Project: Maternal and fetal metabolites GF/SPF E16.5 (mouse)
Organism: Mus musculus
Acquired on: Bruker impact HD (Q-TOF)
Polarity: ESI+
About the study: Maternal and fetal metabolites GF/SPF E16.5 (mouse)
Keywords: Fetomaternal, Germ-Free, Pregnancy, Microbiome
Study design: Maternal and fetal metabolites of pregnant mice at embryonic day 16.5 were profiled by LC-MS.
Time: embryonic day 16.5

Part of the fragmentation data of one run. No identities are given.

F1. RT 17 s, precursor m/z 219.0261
219.0239 100%;
104.1071 18%;
129.1066 15%;
179.1306 15%;
203.0643 13%;
149.9459 11%;
85.0662 11%;
159.0655 11%;
120.0617 10%;
130.0812 10%;
201.0812 10%;
85.0324 9%;
190.9753 8%

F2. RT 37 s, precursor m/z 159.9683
159.9650 100%;
97.9668 45%;
113.9627 35%;
141.9603 23%;
101.0043 22%;
125.9845 19%;
131.9791 16%;
140.0382 16%;
131.9453 12%;
141.0922 12%;
88.9519 11%;
124.9976 10%;
120.9767 9%;
98.9748 9%;
118.9877 8%;
142.9634 5%

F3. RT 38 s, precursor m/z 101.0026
101.0019 100%;
97.0313 10%;
95.0099 10%;
90.9481 9%

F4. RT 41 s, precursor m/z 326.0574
326.0582 100%;
257.0764 25%;
312.0461 18%;
277.9172 17%;
263.9934 17%;
181.0710 16%;
142.0481 16%;
154.0515 16%;
128.9977 15%;
175.1181 15%;
130.0243 15%;
317.0460 14%;
240.0205 13%;
137.0458 12%;
225.0786 12%;
247.0632 12%;
297.9286 12%;
298.0989 12%

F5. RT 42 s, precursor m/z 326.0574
326.0556 100%;
103.0522 16%;
211.0689 15%;
266.1540 9%;
292.1217 9%;
321.6672 9%;
110.0687 9%;
124.0059 8%;
262.0302 8%;
140.0095 8%;
250.1014 7%;
191.9673 7%;
233.0231 7%;
272.0229 7%;
317.2051 7%;
179.0343 6%;
253.0140 6%;
234.9948 6%

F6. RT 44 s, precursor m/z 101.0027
101.0038 100%;
88.0233 18%;
95.0081 10%

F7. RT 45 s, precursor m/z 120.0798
120.0787 100%;
84.9592 22%;
95.0098 10%;
102.9707 8%;
95.0467 5%

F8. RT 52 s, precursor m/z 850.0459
807.9948 100%;
808.9990 45%;
850.0562 29%;
291.0689 17%;
306.0847 15%;
173.9925 13%;
471.9543 13%;
561.9752 12%;
265.9882 11%;
460.9874 11%;
570.4776 10%;
655.9860 10%;
695.9879 10%;
420.0095 9%;
320.9622 9%;
359.9448 9%;
675.9752 8%;
789.9852 8%

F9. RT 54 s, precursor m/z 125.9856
84.9598 100%;
102.9701 24%;
125.9842 10%;
108.9879 6%;
120.9799 5%

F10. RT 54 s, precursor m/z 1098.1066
177.1023 100%;
160.0748 96%;
178.1024 16%;
161.0795 11%;
218.1207 7%;
700.4680 6%;
170.9587 5%;
1058.9299 5%;
543.1802 5%;
816.8909 5%;
451.4718 4%;
922.0173 4%;
614.4356 4%;
725.9025 4%;
182.0881 4%;
560.8907 4%;
636.8464 4%;
512.9321 3%

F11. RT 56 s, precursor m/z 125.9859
84.9589 100%;
102.9689 38%;
115.0283 11%;
124.0323 9%;
125.9866 6%;
86.9508 5%

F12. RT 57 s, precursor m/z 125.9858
84.9591 100%;
102.9717 41%;
125.9877 16%;
101.0271 10%;
102.0329 9%

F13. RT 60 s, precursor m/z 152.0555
152.0534 100%;
135.1049 13%;
116.9376 10%;
149.9995 7%;
89.0553 6%;
108.0912 6%;
124.9987 6%;
124.0149 5%

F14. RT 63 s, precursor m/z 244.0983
166.0865 100%;
120.0820 36%;
121.0833 18%;
173.9914 12%;
128.0780 7%;
107.0499 6%;
155.9752 6%;
204.9671 6%;
218.0026 6%;
193.0374 6%;
167.0904 6%;
207.9294 6%;
164.0670 5%;
209.0995 5%;
158.9903 5%;
225.2147 5%;
233.0722 5%;
100.9993 4%

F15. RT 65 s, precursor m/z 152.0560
152.0583 100%;
134.9983 16%;
125.1036 14%;
91.0408 11%;
116.9285 10%;
75.0544 10%;
135.0321 9%;
98.9759 9%;
105.0415 8%;
106.9855 8%;
110.0344 8%;
133.0000 7%

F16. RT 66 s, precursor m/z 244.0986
166.0848 100%;
120.0816 76%;
121.0817 22%;
190.9508 10%;
112.0860 9%;
153.0516 9%;
152.9328 9%;
193.0067 8%;
121.9166 8%;
137.1304 8%;
131.0475 7%;
167.0912 7%;
174.9934 7%;
142.0804 7%;
161.1116 7%;
217.0320 7%;
150.9314 5%

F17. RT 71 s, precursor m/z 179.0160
101.0024 100%;
84.9603 13%;
152.9614 12%;
159.9897 6%;
167.9534 6%;
100.9658 6%;
119.0088 5%;
149.0085 5%;
85.0498 4%;
102.0054 4%;
150.0047 4%;
121.0583 3%;
95.9730 2%;
74.9539 2%

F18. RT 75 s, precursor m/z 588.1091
588.1132 100%;
136.0602 41%;
428.0251 27%;
348.0688 16%;
525.0706 15%;
232.0860 13%;
441.8662 12%;
427.9813 11%;
268.0760 10%;
321.9341 10%;
302.7377 9%;
455.3625 9%;
475.1704 9%;
524.0555 9%;
495.2415 9%;
350.9935 8%;
421.0545 8%;
460.0059 8%

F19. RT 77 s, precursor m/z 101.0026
101.0040 100%;
97.0276 29%;
88.0241 14%;
97.0943 4%

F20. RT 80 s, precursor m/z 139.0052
139.0058 100%;
79.0211 60%;
98.9761 21%;
116.9834 20%;
125.0063 11%;
120.9783 11%;
120.9918 9%;
112.0843 9%;
84.9600 8%;
99.9772 8%;
137.0087 8%;
102.9687 8%

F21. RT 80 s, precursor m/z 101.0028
101.0028 100%;
97.0280 12%;
79.0182 11%

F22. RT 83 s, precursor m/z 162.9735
84.9593 100%;
116.9832 17%;
145.0064 14%;
98.9763 13%;
104.9920 13%;
144.0011 12%;
102.9722 10%;
117.9767 10%;
84.0431 10%;
134.9979 10%;
114.9585 9%;
122.9340 9%;
155.9934 9%;
119.9396 7%;
134.9810 7%;
118.9423 6%

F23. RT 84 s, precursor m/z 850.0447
808.0069 100%;
850.0554 34%;
641.8671 14%;
675.9847 14%;
696.6572 14%;
809.0004 14%;
522.6613 13%;
347.0200 12%;
83.0262 12%;
650.6827 12%;
398.9364 11%;
459.8944 11%;
438.9550 10%;
749.2768 10%;
523.9171 9%;
680.5914 9%;
563.9681 9%;
716.3704 9%

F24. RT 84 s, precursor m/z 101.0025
101.0009 100%;
97.0277 10%;
88.0226 9%;
87.0149 5%

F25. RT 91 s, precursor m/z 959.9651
959.9702 100%;
957.9476 23%;
897.2476 12%;
739.0848 11%;
917.7073 10%;
825.9818 9%;
140.0666 9%;
590.8192 9%;
630.8350 9%;
328.3383 8%;
866.4222 8%;
332.0884 7%;
602.9510 7%;
818.3527 7%;
479.3210 7%;
841.5514 7%;
445.5040 6%;
540.8174 6%

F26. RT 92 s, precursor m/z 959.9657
959.9630 100%;
957.9874 22%;
770.9353 13%;
338.9033 12%;
548.9709 11%;
301.1734 11%;
601.9167 11%;
880.4891 10%;
533.4126 10%;
711.7753 10%;
482.8718 9%;
639.8488 8%;
693.9084 8%;
546.3759 8%;
789.9935 8%;
304.1319 7%;
342.9131 7%;
563.8437 7%

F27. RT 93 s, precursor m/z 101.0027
101.0036 100%;
79.0170 49%;
88.0230 47%;
97.0286 32%;
98.0175 12%

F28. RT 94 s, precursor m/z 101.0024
101.0034 100%;
88.0231 41%;
97.0277 27%;
79.0191 15%;
98.0160 13%;
91.0192 7%;
98.9724 6%

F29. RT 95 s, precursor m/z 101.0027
101.0028 100%;
79.0193 11%;
86.0021 8%;
95.0096 5%;
90.9482 5%;
88.0145 4%;
97.9752 3%

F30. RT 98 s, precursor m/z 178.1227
178.1201 100%;
101.0024 80%;
155.9755 10%;
98.9740 10%;
119.0501 9%;
125.0107 6%;
139.0009 6%;
168.9579 5%;
102.0077 4%;
150.0129 4%;
159.9673 4%;
132.0002 4%;
150.9462 4%;
154.0844 3%;
152.9599 3%

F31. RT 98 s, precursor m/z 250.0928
136.0618 100%;
250.0938 52%;
237.0432 10%;
137.0513 9%;
184.9764 9%;
199.0010 7%;
226.1278 7%;
208.1084 7%;
211.1142 6%;
145.1008 6%;
150.0590 6%;
171.0321 6%;
180.9876 6%;
214.9220 6%;
204.9470 5%;
234.0271 5%;
245.9533 5%;
246.1510 5%

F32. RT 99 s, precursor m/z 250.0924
136.0611 100%;
250.0925 62%;
137.0612 9%;
170.9096 8%;
186.9219 5%;
217.1263 5%;
228.0483 5%;
158.9690 5%;
232.9048 5%;
177.0080 4%;
231.1330 4%;
243.0219 4%;
243.9676 4%;
131.0783 4%;
104.0475 4%;
157.0182 4%;
202.0698 4%;
118.9193 3%

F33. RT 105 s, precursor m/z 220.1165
220.1145 100%;
196.9531 23%;
202.1039 23%;
184.1001 20%;
102.9711 18%;
209.0787 18%;
205.7788 17%;
143.0824 17%;
161.0925 17%;
112.0903 16%;
147.0744 16%;
206.0208 15%;
173.0454 13%;
136.9324 13%;
179.1045 12%;
201.1009 12%;
146.0651 11%;
196.9858 11%

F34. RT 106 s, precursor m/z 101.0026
101.0016 100%;
88.0243 98%;
97.0262 58%;
79.0169 21%

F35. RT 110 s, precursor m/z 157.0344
79.0214 100%;
142.9528 11%;
150.9737 10%;
116.0065 8%;
127.9594 8%;
132.0845 8%;
125.0035 6%;
130.0863 5%

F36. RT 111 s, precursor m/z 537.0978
537.1010 100%;
136.0618 86%;
507.9956 41%;
428.0393 39%;
534.2460 36%;
209.0032 22%;
231.0482 21%;
130.0336 18%;
437.1417 17%;
204.0842 17%;
293.0987 17%;
534.9526 17%;
130.0480 15%;
472.5648 14%;
177.0341 14%;
535.2188 14%;
378.0488 12%;
389.8053 12%

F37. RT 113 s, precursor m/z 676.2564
676.2556 100%;
382.1372 22%;
110.0707 22%;
253.0900 20%;
364.1213 12%;
181.1101 11%;
120.0819 11%;
235.0910 9%;
215.1274 8%;
217.0846 8%;
245.0799 8%;
254.0914 8%;
658.2438 6%;
148.0596 6%;
354.1423 6%;
543.5001 6%;
365.1262 6%;
547.3047 6%

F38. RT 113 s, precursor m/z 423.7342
423.7300 100%;
129.1014 48%;
86.0949 35%;
422.1883 22%;
393.4593 21%;
197.1303 19%;
362.1937 19%;
409.1799 18%;
392.7364 18%;
412.7136 17%;
249.1147 17%;
331.1871 17%;
388.6758 17%;
84.0467 15%;
190.0963 15%;
337.1555 15%;
420.4700 15%;
196.1086 14%

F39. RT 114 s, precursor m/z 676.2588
676.2569 100%;
253.0981 32%;
136.0787 13%;
376.1164 13%;
204.0841 12%;
216.0954 12%;
363.1017 12%;
674.2756 11%;
231.0449 11%;
258.1465 11%;
304.0926 10%;
455.2298 10%;
239.0697 10%;
332.1646 10%;
674.7148 10%;
479.2408 10%;
462.1746 9%;
525.5896 9%

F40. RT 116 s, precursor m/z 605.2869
605.2872 100%;
129.1038 14%;
226.1183 14%;
175.1176 11%;
227.1213 10%;
602.3392 9%;
603.2678 9%;
602.2610 8%;
346.1338 7%;
561.0643 7%;
208.1125 7%;
121.0435 6%;
580.3152 6%;
378.6602 6%;
136.0797 6%;
590.2321 6%;
162.0946 6%;
177.0284 5%

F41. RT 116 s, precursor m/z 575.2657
575.2712 100%;
200.1020 41%;
169.1010 38%;
285.1601 26%;
376.1668 25%;
533.5135 25%;
573.2551 19%;
136.0614 19%;
572.3041 19%;
286.1690 18%;
183.0795 18%;
470.1540 17%;
572.1830 17%;
182.9752 16%;
512.0488 16%;
517.4209 16%;
147.0523 15%;
422.0568 15%

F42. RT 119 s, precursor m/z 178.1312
178.1322 100%;
101.0024 13%;
159.0534 10%;
162.1081 9%;
161.1013 8%;
135.0661 8%;
146.0331 8%;
96.9983 7%;
131.0012 6%;
119.0493 6%;
120.9775 5%;
134.9588 5%;
149.0807 5%;
150.0081 5%;
151.0747 5%;
148.0676 4%

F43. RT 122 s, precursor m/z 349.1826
349.1817 100%;
86.0942 19%;
201.1192 16%;
129.1023 14%;
291.6857 14%;
279.1284 12%;
230.1168 12%;
301.1190 12%;
298.1736 10%;
159.0738 9%;
217.1559 9%;
244.8759 8%;
81.0699 8%;
197.1758 8%;
204.1117 8%;
252.1372 8%;
332.0777 8%;
179.0544 8%

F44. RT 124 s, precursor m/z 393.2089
393.2105 100%;
136.0608 10%;
244.1651 7%;
159.0746 7%;
302.1147 7%;
121.0848 6%;
102.0560 6%;
155.0827 6%;
278.7530 6%;
390.8717 6%;
279.1277 5%;
382.6952 5%;
349.0817 5%;
352.1288 5%;
326.6979 5%;
372.1333 4%;
84.0800 4%;
158.9778 4%

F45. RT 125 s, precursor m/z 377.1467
377.1474 100%;
243.0856 32%;
116.0676 24%;
120.0816 18%;
129.1012 15%;
235.1068 15%;
86.0940 14%;
172.0869 10%;
215.1184 9%;
185.0914 9%;
198.0675 9%;
145.0686 8%;
189.1014 8%;
130.0658 8%;
175.0938 8%;
304.8020 8%;
331.8277 8%;
361.8576 8%

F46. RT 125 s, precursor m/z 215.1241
215.1245 100%;
198.0019 9%;
169.0770 7%;
204.0439 6%;
187.9977 5%;
211.0134 4%;
126.0549 4%;
79.0164 3%

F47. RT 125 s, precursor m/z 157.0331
79.0207 100%;
129.1043 11%;
137.1542 11%;
110.0667 10%;
116.0033 10%;
142.9884 8%;
124.9993 7%;
134.0433 7%;
121.1054 7%;
106.9900 7%;
131.9728 6%

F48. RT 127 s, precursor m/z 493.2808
493.2794 100%;
265.0866 15%;
251.0693 7%;
464.2500 6%;
491.2689 5%;
155.1133 4%;
120.0794 3%;
453.0772 3%;
252.0741 2%;
490.9333 2%;
214.1898 2%;
129.1008 2%;
157.0997 2%;
195.1136 2%;
266.0889 2%;
169.1329 2%;
476.2285 2%;
120.0553 2%

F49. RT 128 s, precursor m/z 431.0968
255.0647 100%;
431.0974 33%;
256.0674 11%;
199.0736 4%

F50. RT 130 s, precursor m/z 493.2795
493.2756 100%;
226.1504 27%;
265.0824 25%;
491.2578 23%;
86.0954 22%;
255.0642 20%;
161.0721 20%;
223.1136 18%;
428.1118 18%;
136.0719 17%;
210.1244 17%;
490.7438 17%;
120.0830 16%;
104.0525 15%;
299.1148 15%;
485.4884 15%;
214.0784 15%;
118.0649 14%

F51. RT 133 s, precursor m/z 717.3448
717.3526 100%;
120.0810 25%;
177.0985 17%;
714.1036 15%;
708.3382 14%;
205.0950 13%;
714.3622 13%;
409.1962 11%;
714.8586 11%;
110.0719 11%;
234.0789 10%;
284.1163 10%;
262.1244 9%;
297.1231 9%;
667.8100 9%;
217.1301 8%;
226.1186 8%;
715.3802 8%

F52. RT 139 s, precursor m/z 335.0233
255.0647 100%;
335.0186 35%;
256.0677 19%;
199.0740 8%;
227.0687 6%;
237.0574 5%;
277.0984 5%;
181.0630 5%;
255.0148 4%;
304.1703 4%;
279.1109 4%;
159.0084 4%;
84.0798 3%;
86.0971 3%;
81.0703 3%;
198.0678 3%;
195.0883 3%;
333.1110 3%

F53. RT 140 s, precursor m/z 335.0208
255.0648 100%;
335.0236 90%;
256.0690 21%;
227.0663 9%;
137.0206 7%;
199.0813 7%;
266.0167 6%;
177.0110 6%;
251.1863 5%;
266.1025 5%;
145.0261 5%;
161.0039 5%;
252.1500 5%;
319.2026 5%;
330.4059 5%;
115.0511 5%;
121.1001 5%;
212.0243 5%

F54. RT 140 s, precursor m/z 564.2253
564.2173 100%;
435.1779 40%;
489.1935 18%;
129.1022 17%;
282.1179 17%;
255.0611 16%;
245.0611 15%;
162.0178 15%;
332.1516 14%;
561.2719 13%;
510.0308 13%;
265.1092 12%;
213.0532 12%;
161.1008 12%;
144.0099 11%;
529.9922 11%;
545.4986 11%;
553.0745 11%

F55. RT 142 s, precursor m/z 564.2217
564.2244 100%;
435.1882 20%;
513.3175 19%;
297.1124 18%;
162.0235 16%;
151.1121 16%;
164.0142 16%;
332.1553 15%;
561.9390 15%;
527.5352 14%;
131.0838 14%;
181.0947 14%;
213.0878 14%;
408.2032 14%;
163.0240 13%;
137.0979 13%;
127.0915 12%;
223.1530 12%

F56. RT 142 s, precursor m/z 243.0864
243.0853 100%;
215.0173 24%;
199.0647 24%;
198.9989 15%;
172.0911 13%;
198.0681 12%;
97.0787 12%;
188.1148 11%;
225.1570 11%;
186.9924 10%;
235.1340 10%;
155.0860 9%;
140.1402 9%;
145.0748 9%;
217.1709 9%;
197.0124 8%;
225.0047 8%;
84.9419 7%

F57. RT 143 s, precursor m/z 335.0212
255.0668 100%;
335.0198 57%;
256.0652 31%;
261.1541 17%;
213.0982 13%;
261.0542 13%;
101.0060 12%;
219.0762 12%;
134.9629 11%;
230.0465 11%;
232.9975 11%;
197.0210 11%;
204.0337 11%;
236.1131 11%;
240.0909 11%;
289.0927 11%;
115.0570 10%;
238.0356 10%

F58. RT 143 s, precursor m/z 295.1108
295.1112 100%;
120.0825 30%;
272.9824 16%;
121.0888 15%;
158.0218 13%;
166.0822 13%;
293.2057 13%;
130.0727 13%;
125.0977 12%;
85.0113 12%;
259.0643 11%;
85.0270 10%;
147.0395 10%;
219.0264 10%;
219.1002 10%;
293.1362 10%;
260.0977 10%;
146.0943 10%

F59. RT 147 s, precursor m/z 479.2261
303.1940 100%;
285.1858 22%;
97.0638 14%;
305.2025 12%;
149.0713 11%;
114.0527 11%;
295.1562 9%;
304.1976 8%;
449.0192 7%;
469.5174 7%;
224.9547 7%;
464.2510 7%;
343.0733 6%;
285.0608 6%;
141.0195 6%;
266.0775 6%;
218.1457 6%;
472.4388 6%

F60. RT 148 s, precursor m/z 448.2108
301.1549 100%;
448.2063 64%;
258.1186 24%;
162.0227 24%;
199.1189 16%;
129.0761 13%;
440.7391 13%;
302.1584 12%;
431.2194 12%;
139.1143 12%;
145.0609 11%;
133.1023 10%;
198.1302 10%;
439.8055 10%;
169.9873 9%;
86.9909 9%;
269.0815 9%;
179.0490 9%

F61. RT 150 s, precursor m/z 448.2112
448.2072 100%;
301.1554 63%;
179.0458 30%;
162.0189 28%;
228.1057 25%;
130.0188 21%;
355.1783 19%;
271.0640 19%;
86.0938 18%;
345.0904 17%;
199.1144 16%;
445.2600 15%;
319.1646 14%;
384.1384 14%;
130.0481 14%;
285.0309 13%;
258.1115 13%;
187.1453 12%

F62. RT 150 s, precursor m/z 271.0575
271.0578 100%;
236.0060 18%;
266.9785 16%;
150.9329 14%;
136.9826 13%;
154.9847 13%;
243.0647 12%;
158.9884 11%;
250.0304 11%;
80.0293 10%;
194.9806 10%;
110.0691 9%;
217.1656 9%;
253.0453 9%;
122.9925 8%;
144.0815 8%;
156.0562 8%;
168.9535 8%

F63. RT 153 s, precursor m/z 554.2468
554.2433 100%;
536.2338 20%;
500.2178 7%;
518.2449 7%;
148.0032 7%;
538.2377 6%;
552.2167 6%;
519.2385 6%;
429.2768 5%;
183.1180 5%;
480.2838 4%;
537.2379 4%;
482.7780 4%;
219.1314 4%;
226.1117 4%;
331.0551 4%;
520.4808 4%;
501.2555 4%

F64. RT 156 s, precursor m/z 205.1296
205.1277 100%;
180.9842 16%;
178.1229 15%;
154.1018 10%;
84.9624 8%;
160.0476 8%;
172.0770 7%;
126.0529 6%;
145.1098 6%;
191.0199 6%;
140.9969 5%;
144.0649 5%

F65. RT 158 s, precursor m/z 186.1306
163.1143 100%;
186.1302 76%;
181.1242 32%;
127.0956 21%;
163.0925 16%;
163.9421 13%;
128.9510 9%;
76.0341 8%;
147.0158 8%;
162.9746 8%;
169.0897 8%;
99.0621 8%;
151.1074 8%;
184.0059 7%;
82.0745 7%;
159.0120 6%;
140.9952 6%;
151.9625 6%

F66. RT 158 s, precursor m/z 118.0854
118.0857 100%;
116.0056 17%;
95.0051 5%

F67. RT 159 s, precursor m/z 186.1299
163.1126 100%;
186.1302 80%;
145.1029 45%;
75.0262 28%;
181.1260 21%;
164.0220 12%;
164.1178 11%;
183.0985 11%;
85.1007 10%;
129.0923 9%;
181.1067 9%;
174.1114 8%;
127.0551 8%;
158.0120 8%;
140.0663 8%;
182.1231 7%;
84.9590 7%;
165.9709 7%

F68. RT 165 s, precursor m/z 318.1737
318.1725 100%;
258.1655 25%;
182.1578 22%;
278.0778 15%;
204.9700 14%;
300.1496 14%;
187.0351 13%;
272.9807 13%;
239.1441 12%;
159.0778 11%;
241.1244 11%;
190.0301 11%;
241.1482 11%;
249.0479 11%;
286.1434 11%;
302.1539 11%;
165.1249 11%;
166.1559 11%

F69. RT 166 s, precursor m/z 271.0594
271.0582 100%;
266.9801 12%;
188.9620 9%;
227.9809 8%;
153.0177 7%;
171.1189 7%;
253.0661 7%;
248.1054 6%;
145.0310 6%;
159.0784 6%;
117.0675 6%;
186.9354 6%;
246.9079 6%;
265.0901 5%;
238.1615 5%;
247.0781 5%;
137.0619 5%;
226.1029 5%

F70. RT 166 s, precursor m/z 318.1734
318.1719 100%;
180.9819 17%;
253.0589 14%;
227.0328 13%;
308.0824 13%;
77.8849 11%;
188.0065 11%;
242.0066 10%;
190.9408 9%;
233.1207 9%;
198.0973 9%;
181.9590 9%;
97.0090 8%;
154.1189 8%;
177.0098 8%;
240.1436 8%;
259.0872 8%;
289.1293 8%

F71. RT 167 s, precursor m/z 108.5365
77.9996 100%;
94.0088 97%;
86.0291 88%

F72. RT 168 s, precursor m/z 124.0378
124.0377 100%;
79.0539 16%;
120.9981 10%;
80.0473 9%;
100.9729 6%

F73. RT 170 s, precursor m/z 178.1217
178.1236 100%;
101.0032 57%;
107.0150 11%;
91.0571 10%;
105.0315 10%;
153.0405 10%;
119.0483 9%;
134.9348 7%;
98.9866 6%;
153.1141 4%

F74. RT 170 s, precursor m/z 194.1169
194.1187 100%;
135.0465 33%;
107.0473 14%;
177.0530 11%;
116.0725 11%;
183.1055 11%;
188.9674 11%;
149.9459 10%;
79.0214 9%;
98.0685 8%;
138.0629 6%
